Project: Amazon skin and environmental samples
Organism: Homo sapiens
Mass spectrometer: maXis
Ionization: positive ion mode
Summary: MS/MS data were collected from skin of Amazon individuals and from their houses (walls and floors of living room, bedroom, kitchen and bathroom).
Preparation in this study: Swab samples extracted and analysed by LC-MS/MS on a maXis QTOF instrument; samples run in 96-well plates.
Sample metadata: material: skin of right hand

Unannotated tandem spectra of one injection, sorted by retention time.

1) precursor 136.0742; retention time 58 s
strong (>30%): 91.0597 117.0902 122.0617 136.0736
medium (5-30%): 89.0430

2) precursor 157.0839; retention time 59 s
strong (>30%): 157.0839
medium (5-30%): 81.0714 103.9703 106.9921 110.0717 110.1030 114.9660 125.9848 128.0371 134.9877 139.0015 139.0179 139.1140 141.0930 141.9599 142.9552 148.0557 151.0973

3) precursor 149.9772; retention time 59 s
strong (>30%): 149.9779
medium (5-30%): 90.9782 91.0522 104.0068 108.0289 110.0134 128.0168 132.0042 133.0843
weak (<5%): 118.9346

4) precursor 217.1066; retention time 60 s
strong (>30%): 217.1034
medium (5-30%): 98.9169 124.9871 128.9822 157.0815 158.0797 165.0077 174.9924 175.1597 176.9534 194.9544 197.0363 199.0450 201.0076 201.0780
weak (<5%): 159.0811

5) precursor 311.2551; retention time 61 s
strong (>30%): 311.2551
medium (5-30%): 107.0867 146.9812 155.1786 179.1126 182.0861 192.2160 211.1669 228.8682 239.0268 241.0473 249.0168 254.0996 267.0117 270.9700 271.0879 275.8813 276.1917

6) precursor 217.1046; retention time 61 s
strong (>30%): 140.0794 155.9920 217.1033
medium (5-30%): 84.9583 99.0395 109.0998 135.0455 141.0505 143.9982 153.0930 157.0839 158.0834 174.9887 176.9454 185.0841 191.0025 199.1432 203.0165

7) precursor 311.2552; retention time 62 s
strong (>30%): 311.2540
medium (5-30%): 85.1031 90.0532 107.0866 109.0666 139.0342 139.0530 145.0640 148.9884 177.1331 178.1347 194.9071 252.1316 263.2050 274.9969 287.0505 289.0615 300.6781

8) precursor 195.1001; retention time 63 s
strong (>30%): 107.0517 112.9730 136.0719 144.9611 155.0052 157.0166 172.9913 175.9988 177.0882 180.0556
medium (5-30%): 113.0406 182.1263

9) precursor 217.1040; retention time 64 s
strong (>30%): 217.1038
medium (5-30%): 113.9598 144.0744 157.0849 163.0750 174.9938 189.0292 189.0730 192.9995 193.9230

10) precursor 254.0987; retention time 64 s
strong (>30%): 87.0378 107.0866 139.0764 144.1126 149.1340 155.1067 157.1561 171.1310 175.0990 177.0299 179.0459 181.9277 186.1050 194.0809 195.1078 196.1051 238.1760 254.1005

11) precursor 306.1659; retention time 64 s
strong (>30%): 147.0759 163.9877 173.0531 175.0715 200.0615 219.1431 220.0694 228.1618 228.9673 244.8772 249.1401 261.0773 265.0336 285.0969 288.1597 289.0716 289.1561 306.1624

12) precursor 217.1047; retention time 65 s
strong (>30%): 102.9692 171.9903 175.1174 185.1273 192.0561 217.1056
medium (5-30%): 138.1028 146.9980 149.0345 154.9904 158.0793 176.9348 177.0485 178.0975 183.1418 189.1331 194.9404 196.0578

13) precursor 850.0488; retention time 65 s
strong (>30%): 807.9957 850.0450
medium (5-30%): 94.0432 229.9279 259.1375 283.9701 315.2180 325.1820 344.8770 354.7900 357.9650 369.7278 387.9635 499.8568 515.9769 557.4246 577.3460 783.0667

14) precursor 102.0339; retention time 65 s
strong (>30%): 79.0216 82.0210 84.9601 88.0225
medium (5-30%): 79.0648

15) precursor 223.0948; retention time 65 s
strong (>30%): 97.9710 97.9956 105.0698 125.9602 128.9926 141.9632 165.0919 175.9629 176.1107 180.9824 181.0841 181.9975 182.9871 183.0988 199.9518 200.0784 200.9764
medium (5-30%): 177.0987

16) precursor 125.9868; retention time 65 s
strong (>30%): 81.0714 84.9601 104.0007

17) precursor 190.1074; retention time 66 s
strong (>30%): 109.0977 121.0665 121.9695 125.9837 130.0851 139.9828 146.0426 148.9859 149.9651 166.0332 166.9978 167.9762 172.0764 177.1173 190.1046
medium (5-30%): 163.0547 170.9776 178.0604

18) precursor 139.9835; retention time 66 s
strong (>30%): 82.0239 95.0891 98.9563 111.0458 116.9668 122.0375 123.0873 128.0190 139.9821
medium (5-30%): 81.0320 97.9916 101.0018 113.0956 115.9742 121.0405

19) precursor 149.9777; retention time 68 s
strong (>30%): 149.9774
medium (5-30%): 88.0235 97.0297 99.0038 106.9776 107.0454 110.0093 119.0190 126.0226 128.0247 132.0027 132.9489 133.9295
weak (<5%): 118.9345 139.0037

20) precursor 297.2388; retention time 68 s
strong (>30%): 85.0700 101.0997 103.0774 117.0923 188.0274 207.0243 207.0529 218.1277 229.0771 239.2370 240.2434 257.2463 258.2482 261.1768 272.0279 278.1741
medium (5-30%): 133.0979 295.1057

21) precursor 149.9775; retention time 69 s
strong (>30%): 149.9779
medium (5-30%): 84.9728 89.0636 110.0090 128.0189 131.9719 132.0404 139.0271
weak (<5%): 89.1030

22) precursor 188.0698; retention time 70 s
strong (>30%): 118.0611 126.9639 163.9469 165.9858 169.0490 170.0638 188.0716
medium (5-30%): 102.9853 119.8620 127.9537 130.0854 141.9916 142.9598 147.9709 155.0076 167.8002 176.1132 177.0246

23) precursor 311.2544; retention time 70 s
strong (>30%): 99.0849 107.0866 123.1137 151.1460 163.1054 179.1443 193.1292 235.2488 250.1441 250.8835 252.9661 253.1337 254.0962 278.1475 295.1981 309.1901 309.2355 311.2549

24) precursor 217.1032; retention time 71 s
strong (>30%): 217.1051
medium (5-30%): 144.0791 152.1130 165.0893 170.9932 173.0374 173.1394 174.9674 175.0332 177.0193 184.0630 191.1452 193.0055 194.9363 199.0504 199.0981 199.1373 211.0107

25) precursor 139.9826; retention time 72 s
strong (>30%): 139.9814
medium (5-30%): 79.0153 95.0899 98.0585 98.9557 116.9673 117.9695 121.0431 121.9729 123.1160

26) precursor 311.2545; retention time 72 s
strong (>30%): 254.0972 311.2523
medium (5-30%): 85.1012 97.0963 99.0434 127.0715 158.9832 195.9688 198.9271 203.1382 215.0323 245.0857 247.0254 251.1639 253.1401 267.0213 269.1338 275.2013

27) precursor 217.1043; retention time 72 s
strong (>30%): 119.0017 140.0793 147.0389 201.1230 217.1010
medium (5-30%): 93.0702 113.0639 194.9432 199.0729 199.9518 202.1392

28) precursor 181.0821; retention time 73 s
strong (>30%): 95.9751 118.9410 139.9671 141.9601 158.1146 159.9675 163.1080 170.0276 181.0845
medium (5-30%): 96.9729 97.9667 99.0414 123.0454 124.0531 139.9852 157.9771 158.0721 158.9456

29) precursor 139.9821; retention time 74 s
strong (>30%): 80.9443 97.0650 98.9563 121.0403 121.9760 122.0485 122.9727 137.9860 138.0444 139.9831
medium (5-30%): 115.9678 119.0581

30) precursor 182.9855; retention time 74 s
strong (>30%): 93.0721 97.9696 141.9590 143.9576 159.9671 160.0554 165.0910
medium (5-30%): 119.0516 123.0829 125.0593 137.0931 138.8233 139.1210 139.8159 142.9765 146.9425 149.0054 151.9709
